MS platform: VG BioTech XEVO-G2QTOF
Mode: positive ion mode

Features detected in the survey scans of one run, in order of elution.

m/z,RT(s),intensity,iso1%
308.890,768,3.4e2,-
286.910,768,7.3e2,-
117.961,768,6.6e2,-
153.983,768,4.1e2,-
249.943,768,3.3e2,-
577.522,768,5.4e2,-
144.955,768,4.2e2,-
196.994,769,3.5e2,-
258.887,769,3.4e2,-
258.864,769,3.3e2,-
92.007,769,6.5e2,-
221.993,769,3.6e2,-
108.024,769,6.6e2,-
271.896,769,5.2e2,-
179.990,769,4.1e2,-
180.000,769,6.2e2,-
187.961,769,3.6e2,-
158.985,769,4.1e2,-
92.506,769,4.3e2,-
354.930,769,3.8e2,-
130.008,770,7.9e2,-
167.999,770,6.2e2,-
187.958,770,3.6e2,-
146.977,770,3.6e2,-
116.069,770,4.5e2,-
139.962,770,3.6e2,-
108.962,770,5.5e2,-
125.965,770,5.0e2,-
140.953,770,4.6e2,-
184.961,770,3.5e2,-
180.004,770,4.2e2,-
90.005,770,3.6e2,-
181.988,770,4.4e2,-
148.969,771,3.7e2,-
143.982,771,3.6e2,-
168.001,771,6.3e2,-
89.010,771,4.4e2,-
142.963,771,4.1e2,-
140.951,771,3.8e2,-
179.994,772,3.3e2,-
